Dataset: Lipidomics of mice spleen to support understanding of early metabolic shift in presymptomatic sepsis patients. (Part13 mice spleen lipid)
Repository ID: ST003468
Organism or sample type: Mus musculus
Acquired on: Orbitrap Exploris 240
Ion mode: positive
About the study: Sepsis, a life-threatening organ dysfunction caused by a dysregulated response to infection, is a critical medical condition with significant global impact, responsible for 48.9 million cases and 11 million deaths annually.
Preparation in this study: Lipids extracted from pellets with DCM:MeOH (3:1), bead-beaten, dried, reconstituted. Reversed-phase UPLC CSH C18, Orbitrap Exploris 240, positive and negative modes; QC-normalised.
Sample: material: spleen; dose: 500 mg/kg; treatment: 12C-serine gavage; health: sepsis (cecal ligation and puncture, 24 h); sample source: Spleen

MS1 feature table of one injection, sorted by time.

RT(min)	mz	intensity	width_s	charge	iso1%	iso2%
13.67	1175.977	5.2e5	3	1	78	-
13.67	1284.275	4.6e5	8	-	-	-
13.67	653.467	4.5e5	3	-	-	-
13.67	964.780	3.0e5	7	-	-	-
13.67	283.175	2.6e5	15	-	-	-
13.67	936.749	2.2e5	14	-	-	-
13.68	680.480	2.5e6	37	1	45	17
13.68	629.551	2.1e6	3	1	44	-
13.68	1220.040	9.4e5	3	1	79	-
13.68	1132.274	9.4e5	3	1	93	-
13.68	300.145	4.7e5	16	-	-	-
13.68	371.241	4.4e5	5	-	-	-
13.68	1210.275	4.3e5	8	-	-	-
13.68	512.416	3.7e5	16	-	-	-
13.68	537.535	3.5e5	16	-	-	-
13.69	1443.257	1.9e6	4	1	115	87
13.69	667.506	1.3e6	3	1	49	-
13.69	852.685	6.7e5	6	1	54	-
13.69	674.608	5.2e5	3	-	-	-
13.69	1209.280	3.4e5	9	-	-	-
13.69	882.698	3.3e5	3	1	69	-
13.69	911.277	2.2e5	8	-	-	-
13.69	1186.017	2.2e5	3	-	-	-
13.70	708.512	2.2e6	35	-	-	-
13.70	1386.193	2.0e6	6	1	119	-
13.70	842.664	2.0e6	6	1	48	16
13.70	1442.256	1.3e6	5	-	-	-
13.70	839.700	7.2e5	5	1	54	-
13.70	710.519	2.5e5	3	-	-	-
13.71	782.607	1.2e6	5	1	53	13
13.71	617.512	9.8e5	5	1	53	-
13.71	672.593	8.0e5	4	1	42	-
13.71	612.557	7.6e5	5	1	48	-
13.71	677.548	7.5e5	4	1	41	-
13.71	633.485	4.9e5	4	-	-	-
13.71	756.592	4.6e5	7	1	56	-
13.71	655.567	3.9e5	3	-	-	-
13.71	1414.223	3.4e5	4	1	112	-
13.71	693.524	3.3e5	7	1	62	-
13.71	1428.235	2.2e5	5	1	125	-
13.73	808.621	2.9e5	5	-	-	-
13.73	804.587	2.8e5	3	-	-	-
13.74	978.354	3.8e5	3	-	-	-
13.74	613.462	3.8e5	3	-	-	-
13.74	704.619	3.2e5	3	-	-	-
13.74	771.638	2.8e5	3	-	-	-
13.75	662.572	2.5e6	4	1	47	12
13.75	1296.143	2.3e6	3	1	124	-
13.75	667.528	2.2e6	4	1	45	11
13.75	892.679	1.4e6	5	1	61	19
13.75	683.501	1.1e6	3	1	45	-
13.75	950.324	7.4e5	3	1	86	-
13.75	1324.172	5.2e5	3	1	90	91
13.75	965.339	5.2e5	3	-	-	-
13.75	1338.187	4.5e5	3	1	127	-
13.75	964.335	3.9e5	4	-	-	-
13.75	979.354	3.8e5	3	-	-	-
13.76	1208.284	3.9e5	7	-	-	-
13.76	686.552	2.4e5	5	-	-	-
13.76	884.712	2.2e5	9	-	-	-
13.76	1207.295	2.2e5	6	-	-	-
13.77	688.610	1.6e6	5	1	53	18
13.77	945.199	1.2e6	3	1	81	68
13.77	929.223	9.5e5	4	-	-	-
13.77	931.220	9.3e5	4	1	54	26
13.77	930.219	9.3e5	4	-	-	-
13.77	866.663	8.4e5	5	1	44	-
13.77	1447.160	8.0e5	5	1	107	88
13.77	653.572	5.2e5	4	1	63	-
13.77	908.279	5.2e5	5	1	91	70
13.77	1446.159	5.1e5	6	-	-	-
13.77	744.671	3.4e5	3	1	49	-
13.77	1198.707	3.1e5	3	1	107	-
13.77	828.648	3.0e5	5	-	-	-
13.77	730.656	2.8e5	3	-	-	-
13.77	1211.273	2.4e5	14	-	-	-
13.77	833.607	2.2e5	8	-	-	-
13.78	889.233	1.2e6	4	-	-	-
13.78	890.233	1.1e6	4	1	88	37
13.78	1133.274	9.5e5	7	-	-	-
13.78	1132.274	8.0e5	7	-	-	-
13.78	1243.174	6.9e5	8	1	36	-
13.78	746.326	6.5e5	4	-	-	-
13.78	643.529	4.2e5	4	1	49	-
13.78	601.517	3.7e5	5	1	49	-
13.78	817.193	3.6e5	4	-	-	-
13.78	1023.217	3.0e5	3	1	85	94
13.78	716.641	2.4e5	3	-	-	-
13.78	552.572	2.3e5	3	-	-	-
13.79	579.535	3.4e5	3	-	-	-
13.79	730.352	2.8e5	3	-	-	-
13.79	432.280	2.5e5	16	-	-	-
13.79	702.213	2.4e5	14	-	-	-
13.79	220.935	2.2e5	12	-	-	-
13.80	1059.257	1.8e6	7	1	93	66
13.80	1086.284	3.2e5	3	1	65	65
13.80	725.397	2.4e5	3	-	-	-
13.81	1058.256	1.7e6	7	-	-	-
13.81	1114.316	4.7e5	5	1	110	-
13.81	848.719	4.4e5	3	-	-	-
